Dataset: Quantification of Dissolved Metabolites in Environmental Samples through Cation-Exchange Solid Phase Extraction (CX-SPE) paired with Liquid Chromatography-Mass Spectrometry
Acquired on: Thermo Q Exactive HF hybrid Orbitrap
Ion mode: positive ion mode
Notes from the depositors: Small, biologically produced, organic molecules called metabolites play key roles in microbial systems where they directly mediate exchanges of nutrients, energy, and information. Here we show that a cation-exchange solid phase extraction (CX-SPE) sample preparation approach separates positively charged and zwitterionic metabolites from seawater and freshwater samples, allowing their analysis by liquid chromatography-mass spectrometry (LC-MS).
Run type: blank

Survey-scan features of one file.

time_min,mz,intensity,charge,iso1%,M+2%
0.10,141.000,1.4e7,1,6,5
0.10,124.087,1.3e7,-,-,-
0.10,231.116,6.9e6,1,9,-
0.10,60.045,6.1e6,1,6,-
0.10,77.039,5.4e6,-,-,-
0.10,212.074,3.6e6,1,10,-
0.10,118.065,3.3e6,1,7,-
0.10,112.051,1.8e6,-,-,-
0.10,95.050,1.7e6,-,-,-
0.10,71.061,9.8e5,-,-,-
0.10,228.069,6.2e5,-,-,-
0.10,170.027,4.2e5,-,-,-
0.10,210.058,3.6e5,-,-,-
0.10,228.105,2.5e5,-,-,-
0.10,80.050,2.3e5,-,-,-
0.10,226.053,2.2e5,-,-,-
0.10,70.041,1.7e5,-,-,-
0.10,273.127,1.6e5,-,-,-
0.10,230.085,1.5e5,-,-,-
0.10,103.051,1.4e5,-,-,-
0.10,186.185,1.0e5,-,-,-
0.12,74.097,4.7e7,-,-,-
0.12,111.092,2.2e7,-,-,-
0.12,88.076,5.0e6,-,-,-
0.12,99.092,3.7e6,-,-,-
0.12,72.081,2.6e6,1,6,-
0.12,97.077,2.5e6,-,-,-
0.12,101.071,1.8e6,1,3,-
0.12,100.113,1.1e6,-,-,-
0.12,70.066,9.3e5,-,-,-
0.12,114.092,7.5e5,-,-,-
0.12,61.040,7.2e5,-,-,-
0.12,127.087,6.4e5,-,-,-
0.12,109.076,5.5e5,-,-,-
0.12,112.076,5.0e5,-,-,-
0.12,89.035,4.4e5,-,-,-
0.12,115.087,3.9e5,-,-,-
0.12,98.097,3.6e5,-,-,-
0.12,89.072,3.4e5,-,-,-
0.12,150.103,3.1e5,-,-,-
0.12,114.067,2.8e5,-,-,-
0.12,138.103,2.8e5,-,-,-
0.12,117.066,2.5e5,-,-,-
0.12,130.086,2.5e5,-,-,-
0.12,100.087,2.5e5,-,-,-
0.12,67.042,2.2e5,-,-,-
0.12,94.066,2.1e5,-,-,-
0.12,151.098,2.0e5,-,-,-
0.12,129.066,2.0e5,-,-,-
0.12,154.134,1.9e5,-,-,-
0.12,100.051,1.8e5,-,-,-
0.12,116.082,1.7e5,-,-,-
0.12,131.082,1.6e5,-,-,-
0.12,98.061,1.5e5,-,-,-
0.13,90.092,2.3e6,-,-,-
0.13,149.023,1.3e6,1,10,-
0.13,382.130,8.8e5,-,-,-
0.13,428.276,7.1e5,-,-,-
0.13,177.055,4.0e5,1,12,-
0.13,223.097,3.1e5,1,16,-
0.13,257.153,2.4e5,-,-,-
0.13,134.118,2.2e5,-,-,-
0.13,284.197,1.4e5,-,-,-
0.13,285.181,1.3e5,-,-,-
0.13,460.270,1.3e5,-,-,-
0.13,339.264,1.1e5,-,-,-
0.15,296.046,2.5e6,1,4,-
0.15,270.148,1.2e6,1,10,7
0.15,73.040,3.1e5,-,-,-
0.15,269.035,2.8e5,-,-,-
0.15,341.104,2.6e5,-,-,-
0.16,194.085,3.1e5,-,-,-
0.20,91.030,2.3e5,-,-,-
0.21,309.041,4.4e6,1,4,-
0.21,354.099,8.5e5,-,-,-
0.21,441.271,2.1e5,-,-,-
0.23,128.954,1.9e5,-,-,-
0.23,89.108,1.0e5,-,-,-
0.28,62.982,1.4e5,-,-,-
0.29,93.041,1.6e5,-,-,-
0.33,88.113,1.2e5,-,-,-
0.36,91.030,2.8e5,-,-,-
0.38,128.954,2.2e5,-,-,-
0.42,87.056,4.5e5,-,-,-
0.42,91.051,1.3e5,-,-,-
0.47,212.033,1.3e5,-,-,-
0.50,91.030,3.1e5,-,-,-
0.55,105.045,1.3e5,-,-,-
0.57,81.045,2.1e5,-,-,-
0.66,75.056,3.6e5,-,-,-
0.66,213.094,9.9e4,-,-,-
0.72,130.159,2.7e5,-,-,-
0.82,213.094,1.0e5,-,-,-
0.88,105.045,1.5e5,-,-,-
1.05,105.045,1.3e5,-,-,-
1.18,93.041,1.6e5,-,-,-
1.23,130.159,2.5e5,-,-,-
1.29,97.077,2.1e5,-,-,-
1.38,85.077,4.0e5,-,-,-
1.38,103.087,1.0e5,-,-,-
1.41,213.094,1.1e5,-,-,-
1.48,473.265,6.0e5,1,30,5
1.48,415.212,2.6e5,1,27,-
1.48,432.238,2.3e5,1,27,-
1.49,460.270,1.8e5,1,29,-
1.60,101.060,1.0e5,-,-,-
1.63,158.154,5.7e5,1,10,-
1.63,309.227,1.3e5,1,19,-
1.63,181.122,1.1e5,-,-,-
1.65,228.196,4.8e5,1,14,-
1.65,167.107,1.0e5,-,-,-
1.65,257.057,1.0e5,-,-,-
1.67,315.111,1.7e5,-,-,-
1.67,207.159,1.1e5,-,-,-
1.68,217.107,5.5e5,1,11,-
1.68,113.060,2.4e5,-,-,-
1.68,234.134,1.6e5,-,-,-
1.68,173.081,1.6e5,-,-,-
1.70,251.185,7.7e5,1,14,-
1.70,226.180,2.3e5,1,14,-
1.70,298.186,1.6e5,-,-,-
1.70,144.138,1.4e5,-,-,-
1.70,244.191,1.4e5,1,18,-
1.71,163.133,5.1e5,1,8,5
1.71,254.160,3.1e5,1,9,-
1.71,237.133,3.1e5,1,11,-
1.71,149.060,1.3e5,-,-,-
1.71,227.212,1.2e5,-,-,-
1.71,279.087,1.1e5,-,-,-
1.71,286.249,1.1e5,-,-,-
1.73,136.112,1.1e5,-,-,-
1.73,314.217,1.0e5,-,-,-
1.74,130.123,1.0e5,-,-,-
1.77,87.045,3.7e5,-,-,-
1.77,193.107,3.0e5,-,-,-
1.77,210.134,2.2e5,-,-,-
1.77,73.065,1.4e5,-,-,-
1.77,270.191,1.3e5,-,-,-
1.77,253.165,1.0e5,-,-,-
1.79,198.128,3.7e6,1,16,1
1.79,91.055,6.9e5,1,8,-
1.79,506.162,1.4e5,1,23,-
1.79,194.154,1.3e5,-,-,-
1.81,174.149,1.2e5,-,-,-
1.81,209.139,1.0e5,-,-,-
1.82,122.097,2.5e5,-,-,-
1.82,432.281,1.3e5,1,18,-
1.84,193.144,5.1e5,1,9,-
1.84,156.138,3.6e5,1,11,-
1.84,130.159,2.7e5,-,-,-
1.84,210.170,1.3e5,-,-,-
1.84,117.091,9.6e4,-,-,-
1.85,388.254,6.8e5,1,18,3
1.85,238.201,1.5e5,-,-,-
1.87,135.102,2.1e5,-,-,-
1.88,213.094,1.1e5,-,-,-
1.90,142.123,1.6e5,-,-,-
1.90,108.081,1.2e5,-,-,-
1.92,344.228,1.6e6,1,15,2
1.92,327.201,2.6e5,1,13,-
1.93,446.260,2.1e5,1,24,-
1.93,239.139,1.4e5,1,16,-
1.93,144.081,1.1e5,-,-,-
1.95,105.045,1.4e5,-,-,-
1.96,300.202,2.3e6,1,13,2
1.96,283.175,1.4e6,1,13,-
1.96,313.176,1.2e5,-,-,-
1.99,130.065,1.1e5,-,-,-
2.03,402.234,4.6e5,1,20,-
2.04,239.149,5.3e6,1,11,2
2.04,256.176,1.7e6,1,12,1
2.04,284.207,2.4e5,1,13,-
2.04,109.076,2.0e5,-,-,-
2.04,183.102,1.0e5,-,-,-
2.06,100.076,1.0e6,1,5,-
2.14,195.123,5.9e6,1,9,1
2.14,114.092,4.2e6,1,6,-
2.14,212.149,6.3e5,1,9,-
2.14,240.181,4.1e5,1,13,-
2.14,133.086,1.7e5,-,-,-
2.14,177.112,1.3e5,-,-,-
2.17,358.207,8.3e5,1,15,-
2.18,239.139,2.3e5,-,-,-
2.18,138.091,1.5e5,-,-,-
2.25,314.181,2.5e6,1,13,-
2.25,297.154,8.3e5,-,-,-
2.25,196.154,5.8e5,-,-,-
2.25,152.071,3.8e5,-,-,-
2.25,228.123,3.4e5,-,-,-
2.25,135.097,2.3e5,1,14,-
2.25,110.060,1.2e5,-,-,-
2.25,166.086,1.2e5,-,-,-
2.25,342.212,1.0e5,-,-,-
2.26,151.097,3.5e6,1,6,-
2.26,124.087,2.9e6,1,6,2
2.26,253.128,2.3e6,1,11,-
2.26,270.155,1.6e6,-,-,-
2.26,168.123,1.1e6,-,-,-
2.26,125.082,1.1e6,1,5,-
2.26,89.060,4.0e5,-,-,-
2.26,298.186,3.6e5,-,-,-
2.26,199.108,2.5e5,-,-,-
2.26,130.086,2.0e5,-,-,-
2.26,190.108,1.8e5,-,-,-
2.26,170.118,1.7e5,-,-,-
2.26,192.096,1.6e5,-,-,-
2.26,133.086,1.5e5,-,-,-
2.26,235.118,1.5e5,-,-,-
2.26,187.108,1.4e5,-,-,-
2.26,188.128,1.1e5,-,-,-
2.26,163.098,1.1e5,-,-,-
2.26,207.123,1.0e5,-,-,-
2.33,60.058,2.3e5,-,-,-
2.33,225.207,1.7e5,1,16,-
2.34,171.113,2.3e6,1,9,-
2.34,118.087,2.5e5,-,-,-
2.37,422.185,1.1e5,-,-,-
2.37,193.095,1.0e5,-,-,-
2.39,257.151,9.7e4,-,-,-
2.42,130.159,2.5e5,-,-,-
2.45,226.129,1.1e5,-,-,-
2.47,209.102,3.5e5,1,10,-
2.47,254.160,1.8e5,1,13,-
2.48,93.022,2.8e5,-,-,-
2.74,105.045,1.2e5,-,-,-
2.78,353.936,4.0e5,-,-,-
2.78,355.935,1.7e5,-,-,-
2.80,144.982,1.6e6,1,4,45
2.80,162.009,3.4e5,-,-,-
2.80,235.913,2.0e5,-,-,-
2.80,250.942,1.5e5,-,-,-
2.80,252.940,1.5e5,-,-,-
2.81,411.989,8.3e5,1,6,41
2.81,429.016,7.7e5,1,6,42
2.81,456.027,3.2e5,1,8,45
2.81,93.022,2.6e5,-,-,-
2.81,233.915,2.5e5,-,-,-
2.81,130.159,2.5e5,-,-,-
2.81,370.963,1.8e5,-,-,-
2.81,397.974,1.7e5,-,-,-
2.81,164.007,1.5e5,-,-,-
2.81,678.997,1.3e5,-,-,-
2.93,213.094,1.2e5,-,-,-
2.94,444.380,1.7e5,-,-,-
3.01,130.159,2.4e5,-,-,-
3.02,91.030,3.1e5,-,-,-
3.02,105.045,1.2e5,-,-,-
3.05,69.045,1.5e5,-,-,-
3.08,93.022,2.4e5,-,-,-
3.08,105.045,1.2e5,-,-,-
3.20,138.128,1.4e5,-,-,-
3.21,105.045,1.1e5,-,-,-
3.30,172.088,1.6e5,-,-,-
3.37,171.084,2.0e6,-,-,-
3.37,153.074,1.3e6,1,8,-
3.42,87.092,9.6e5,-,-,-
3.42,111.092,4.1e5,-,-,-
3.42,126.103,1.7e5,-,-,-
3.42,479.118,1.1e5,1,19,-
3.42,103.087,1.1e5,-,-,-
3.42,102.067,1.1e5,-,-,-
3.43,100.076,2.6e5,-,-,-
3.43,268.014,1.5e5,-,-,-
3.43,105.045,1.1e5,-,-,-
3.45,72.081,3.7e5,1,4,-
3.46,150.113,1.8e5,1,8,-
3.46,170.100,1.1e5,-,-,-
3.54,172.091,9.8e4,-,-,-
3.56,250.988,2.6e6,-,-,-
3.56,93.022,2.7e5,-,-,-
3.56,265.004,2.7e5,-,-,-
3.60,85.077,4.0e5,-,-,-
3.60,91.030,2.9e5,-,-,-
3.60,229.097,2.1e5,-,-,-
3.71,105.045,1.4e5,-,-,-
3.82,272.970,2.3e5,-,-,-
3.82,400.244,1.7e5,-,-,-
3.86,274.274,1.9e5,-,-,-
3.89,150.113,2.0e6,1,7,-
3.89,132.102,1.3e5,-,-,-
3.90,111.092,3.4e5,-,-,-
3.93,230.248,9.8e4,-,-,-
3.98,213.094,1.0e5,-,-,-
4.04,81.045,2.2e5,1,6,-
4.12,85.077,4.1e5,-,-,-
4.12,103.087,1.1e5,-,-,-
4.30,213.094,1.2e5,-,-,-
4.39,127.073,1.2e5,-,-,-
4.48,93.022,2.2e5,-,-,-
4.50,72.081,2.1e5,-,-,-
4.50,156.138,1.6e5,-,-,-
4.67,383.153,1.2e5,-,-,-
4.71,118.087,1.7e5,-,-,-
4.74,93.022,2.3e5,-,-,-
4.78,131.163,1.8e5,-,-,-
4.81,92.037,2.7e6,-,-,-
4.81,91.030,3.3e5,-,-,-
4.81,128.131,1.2e5,-,-,-
4.83,130.159,1.9e6,-,-,-
4.83,174.137,1.4e5,-,-,-
4.91,273.089,3.4e5,1,12,-
5.07,96.045,1.7e5,-,-,-
5.08,141.047,1.0e5,-,-,-
5.14,102.092,1.6e5,-,-,-
5.22,91.030,3.0e5,-,-,-
5.22,276.196,2.2e5,-,-,-
5.25,85.077,2.2e5,-,-,-
5.51,93.022,2.3e5,-,-,-
5.54,116.107,2.7e5,1,8,-
5.54,93.041,1.7e5,-,-,-
5.55,130.159,2.6e5,-,-,-
5.63,95.024,1.1e5,-,-,-
5.66,130.159,2.6e5,-,-,-
5.71,91.030,3.2e5,-,-,-
5.74,365.207,1.2e5,-,-,-
5.87,213.094,1.1e5,-,-,-
5.93,130.159,2.3e5,-,-,-
5.93,85.077,2.3e5,-,-,-
5.98,100.076,1.9e5,-,-,-
6.01,142.080,8.0e5,-,-,-
6.04,141.074,2.6e6,1,7,-
6.07,199.127,2.1e5,-,-,-
6.12,127.073,1.1e5,-,-,-
6.17,383.218,2.8e5,-,-,-
6.17,130.159,2.5e5,-,-,-
6.17,210.113,1.6e5,1,12,-
6.28,60.045,2.0e5,-,-,-
6.34,195.027,1.0e5,-,-,-
6.45,420.121,1.3e5,-,-,-
6.45,213.094,1.1e5,-,-,-
6.48,125.082,4.1e5,-,-,-
6.56,87.092,1.0e7,-,-,-
6.56,111.092,3.3e6,-,-,-
6.56,73.077,2.7e6,-,-,-
6.56,101.071,2.5e6,-,-,-
6.56,112.087,2.1e6,1,6,-
6.56,97.076,1.7e6,-,-,-
6.56,85.077,1.6e6,-,-,-
6.56,98.072,1.5e6,-,-,-
6.56,124.087,1.2e6,-,-,-
6.56,113.108,8.5e5,-,-,-
6.56,126.103,8.3e5,-,-,-
6.56,129.102,6.9e5,-,-,-
6.56,99.092,6.6e5,-,-,-
6.56,103.087,5.6e5,-,-,-
6.56,140.082,4.8e5,-,-,-
6.56,115.087,4.8e5,-,-,-
6.56,110.072,4.7e5,-,-,-
6.56,102.067,4.6e5,-,-,-
6.56,127.087,4.5e5,-,-,-
6.56,154.098,3.8e5,-,-,-
6.56,100.087,3.6e5,-,-,-
6.56,75.056,3.6e5,-,-,-
6.56,109.076,3.4e5,1,8,-
6.56,122.071,3.2e5,-,-,-
6.56,113.071,3.1e5,-,-,-
6.56,137.082,2.9e5,-,-,-
6.56,168.113,2.7e5,-,-,-
6.56,136.087,2.7e5,-,-,-
6.56,117.103,2.6e5,-,-,-
6.56,89.071,2.5e5,-,-,-
6.56,150.103,2.5e5,-,-,-
6.56,151.098,2.4e5,-,-,-
6.56,145.097,2.4e5,-,-,-
6.56,138.103,2.4e5,-,-,-
6.56,128.082,2.4e5,-,-,-
6.56,117.066,2.3e5,-,-,-
6.56,84.056,2.3e5,-,-,-
6.56,126.066,2.2e5,-,-,-
6.56,139.098,2.1e5,-,-,-
6.56,142.098,2.1e5,-,-,-
6.56,163.098,1.7e5,-,-,-
6.56,131.082,1.5e5,-,-,-
6.56,181.108,1.5e5,-,-,-
6.56,149.082,1.4e5,-,-,-
6.56,156.077,1.4e5,-,-,-
6.56,170.129,1.4e5,-,-,-
6.56,152.082,1.4e5,-,-,-
6.56,71.061,1.3e5,-,-,-
6.56,172.109,1.3e5,-,-,-
6.56,167.093,1.3e5,-,-,-
6.56,412.390,1.3e5,-,-,-
6.56,114.066,1.3e5,-,-,-
6.56,100.051,1.1e5,-,-,-
6.56,195.123,1.1e5,-,-,-
6.56,184.108,1.1e5,-,-,-
6.56,144.077,1.1e5,-,-,-
6.56,164.093,1.1e5,-,-,-
6.56,141.113,1.0e5,-,-,-
6.56,139.087,1.0e5,-,-,-
6.56,148.087,9.7e4,-,-,-
6.61,105.045,1.2e5,-,-,-
6.64,127.073,1.2e5,-,-,-
6.65,213.094,1.3e5,-,-,-
6.68,105.045,1.0e5,-,-,-
6.75,127.073,1.3e5,-,-,-
6.76,105.045,1.1e5,-,-,-
6.83,225.207,1.8e5,-,-,-
6.89,91.030,2.8e5,-,-,-
6.92,105.045,1.2e5,-,-,-
